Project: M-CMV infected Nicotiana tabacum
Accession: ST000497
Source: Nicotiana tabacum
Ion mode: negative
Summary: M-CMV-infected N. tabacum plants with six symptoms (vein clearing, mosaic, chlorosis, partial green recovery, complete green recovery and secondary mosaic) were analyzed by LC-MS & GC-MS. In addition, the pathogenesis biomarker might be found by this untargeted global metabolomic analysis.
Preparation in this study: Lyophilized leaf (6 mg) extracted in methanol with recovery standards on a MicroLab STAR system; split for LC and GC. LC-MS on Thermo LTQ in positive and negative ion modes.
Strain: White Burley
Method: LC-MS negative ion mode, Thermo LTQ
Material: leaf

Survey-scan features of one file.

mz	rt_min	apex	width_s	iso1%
381.4	5.18	3.3e3	4	-
631.5	5.18	1.9e3	5	-
356.5	5.18	1.6e3	9	-
400.3	5.18	1.5e3	7	-
887.3	5.18	1.4e3	9	-
320.7	5.18	1.1e3	9	-
485.5	5.18	1.1e3	6	-
513.4	5.18	7.2e2	2	-
773.4	5.18	2.3e3	4	41
399.1	5.18	1.9e3	3	-
382.5	5.18	1.4e3	4	-
378.5	5.18	6.7e2	3	-
264.3	5.19	4.1e3	4	-
613.5	5.19	2.9e3	2	43
523.5	5.19	1.9e3	2	43
951.4	5.19	1.4e3	6	-
354.6	5.19	1.2e3	5	-
326.5	5.19	1.2e3	4	-
711.3	5.19	1.1e3	4	-
874.4	5.19	9.9e2	9	-
855.5	5.19	7.0e2	2	-
265.3	5.20	3.6e3	3	-
290.4	5.20	2.8e3	2	-
923.6	5.20	1.6e3	2	-
708.5	5.20	1.5e3	5	-
453.5	5.20	1.2e3	7	-
370.6	5.20	1.0e3	10	-
932.1	5.20	7.9e2	4	-
671.3	5.21	3.9e3	2	42
697.5	5.21	3.8e3	3	-
355.3	5.21	3.5e3	5	-
816.6	5.21	3.5e3	12	-
661.2	5.21	3.1e3	4	-
473.7	5.21	2.8e3	2	-
383.4	5.21	2.6e3	2	-
503.4	5.21	2.1e3	3	-
727.5	5.21	2.1e3	2	42
929.0	5.21	2.1e3	4	-
886.9	5.21	1.9e3	3	-
393.4	5.21	1.8e3	2	-
489.4	5.21	1.8e3	2	-
818.6	5.21	1.7e3	7	-
883.2	5.21	1.6e3	8	-
682.1	5.21	1.6e3	3	-
794.7	5.21	1.5e3	10	-
772.8	5.21	1.4e3	3	-
729.5	5.21	1.4e3	9	-
677.5	5.21	1.2e3	7	-
488.5	5.21	1.2e3	3	-
389.4	5.21	1.1e3	2	-
856.5	5.21	1.1e3	9	-
944.8	5.21	1.1e3	2	-
933.4	5.21	9.7e2	15	-
911.4	5.21	7.6e2	5	-
418.6	5.21	6.2e2	2	-
482.5	5.21	5.8e2	3	-
193.2	5.22	4.4e3	3	-
395.4	5.22	4.0e3	2	-
815.7	5.22	3.6e3	13	-
549.2	5.22	3.4e3	2	-
565.2	5.22	3.0e3	2	-
460.6	5.22	2.9e3	6	-
669.4	5.22	1.9e3	6	62
695.5	5.22	1.8e3	7	59
351.0	5.22	1.6e3	2	-
744.5	5.22	1.4e3	5	-
364.5	5.22	1.3e3	6	-
411.4	5.22	1.3e3	3	-
451.4	5.22	1.2e3	10	-
690.5	5.22	1.0e3	9	-
770.7	5.22	1.0e3	7	-
154.2	5.22	1.0e3	5	-
487.5	5.22	9.8e2	5	-
943.6	5.22	9.8e2	5	-
464.5	5.22	9.3e2	4	-
511.3	5.22	6.8e2	3	-
800.8	5.22	6.8e2	3	-
369.5	5.22	3.5e3	2	-
211.2	5.22	1.6e3	10	-
844.2	5.22	1.2e3	6	-
934.6	5.22	1.1e3	8	-
790.6	5.22	9.6e2	4	-
618.5	5.22	9.2e2	11	-
763.6	5.22	8.7e2	5	-
432.4	5.22	7.5e2	6	-
221.4	5.23	3.3e3	2	-
883.7	5.23	3.0e3	5	-
666.5	5.23	1.9e3	4	-
407.4	5.23	1.8e3	5	-
638.5	5.23	1.5e3	2	-
465.5	5.23	1.4e3	6	-
909.3	5.23	1.3e3	4	-
518.7	5.23	8.4e2	6	-
853.5	5.23	7.9e2	4	-
684.1	5.24	4.0e3	2	44
643.1	5.24	3.1e3	2	-
423.5	5.24	1.8e3	8	-
907.6	5.24	1.3e3	12	-
676.6	5.24	1.3e3	5	-
959.6	5.24	1.2e3	3	-
275.3	5.24	9.7e2	3	-
224.4	5.24	9.5e2	5	-
440.5	5.24	6.7e2	4	-
858.8	5.25	3.5e3	5	-
655.5	5.25	2.8e3	4	-
701.4	5.25	2.3e3	3	-
952.4	5.25	1.3e3	8	-
240.3	5.25	6.3e2	5	-
793.7	5.26	2.3e3	13	-
323.4	5.26	3.3e3	9	-
529.3	5.26	3.3e3	2	-
398.8	5.26	2.5e3	3	-
840.9	5.26	9.3e2	2	-
692.2	5.26	9.1e2	2	-
338.4	5.27	4.1e3	3	-
651.4	5.27	2.1e3	8	-
797.6	5.27	1.8e3	9	52
781.6	5.27	1.6e3	8	-
457.6	5.27	1.0e3	3	-
918.5	5.27	8.6e2	12	-
585.6	5.27	7.8e2	3	-
726.7	5.28	2.0e3	6	-
390.5	5.28	1.8e3	2	-
693.4	5.28	1.5e3	7	-
803.6	5.28	1.3e3	5	-
363.3	5.28	1.3e3	10	-
368.7	5.28	1.3e3	2	-
648.0	5.28	1.2e3	7	-
495.4	5.28	1.2e3	8	-
516.3	5.28	1.2e3	4	-
716.8	5.28	1.1e3	2	-
753.5	5.28	7.3e2	4	-
509.2	5.29	5.4e3	2	-
250.4	5.29	4.9e3	5	-
662.3	5.29	4.4e3	2	-
610.7	5.29	2.7e3	3	-
611.4	5.29	2.5e3	3	30
497.4	5.29	1.9e3	4	-
233.3	5.29	1.9e3	3	-
796.7	5.29	1.6e3	4	-
757.6	5.29	1.5e3	2	-
927.8	5.29	1.2e3	4	-
792.7	5.29	1.1e3	3	-
481.5	5.29	9.2e2	7	-
365.4	5.30	4.2e3	2	-
708.9	5.30	2.5e3	5	-
727.5	5.30	2.4e3	2	-
349.3	5.30	2.1e3	3	-
439.5	5.30	1.7e3	5	-
370.6	5.30	1.6e3	3	-
411.5	5.30	1.4e3	4	-
741.8	5.30	7.0e2	3	-
673.4	5.30	4.5e3	3	69
291.4	5.30	4.1e3	4	-
899.6	5.30	2.9e3	4	-
228.3	5.30	2.0e3	4	-
513.3	5.30	1.5e3	3	-
794.9	5.30	1.3e3	3	-
515.4	5.30	9.6e2	4	-
616.5	5.30	9.1e2	3	-
705.0	5.31	5.4e3	2	-
697.8	5.31	5.3e3	2	-
966.9	5.31	4.4e3	1	-
352.6	5.31	4.1e3	2	-
573.4	5.31	3.3e3	8	43
779.7	5.31	2.0e3	9	-
694.5	5.31	1.9e3	5	-
463.4	5.31	1.4e3	10	-
243.3	5.32	4.3e3	4	-
947.9	5.32	3.3e3	1	-
237.4	5.32	2.8e3	2	-
830.2	5.32	2.8e3	2	-
479.5	5.32	1.8e3	3	-
754.5	5.32	1.2e3	7	-
783.3	5.32	1.1e3	5	-
626.7	5.32	9.7e2	4	-
819.7	5.32	3.1e3	17	-
259.1	5.32	2.9e3	2	-
849.4	5.32	2.7e3	7	-
632.5	5.32	2.5e3	2	-
633.3	5.32	2.5e3	5	-
207.2	5.32	2.2e3	8	-
896.3	5.32	2.2e3	4	-
420.8	5.32	1.9e3	2	-
773.3	5.32	1.9e3	6	-
480.5	5.32	1.7e3	2	-
780.6	5.32	1.7e3	6	-
704.2	5.32	1.3e3	5	-
735.2	5.32	1.2e3	4	-
943.5	5.32	1.2e3	3	-
762.7	5.32	1.1e3	2	-
617.3	5.32	7.3e2	2	-
805.5	5.33	4.2e3	4	-
631.4	5.33	3.1e3	2	-
144.3	5.33	3.1e3	4	-
598.4	5.33	2.0e3	4	-
584.4	5.33	1.8e3	3	-
666.8	5.33	1.5e3	8	-
85.0	5.33	1.3e3	68	-
644.5	5.33	1.2e3	6	-
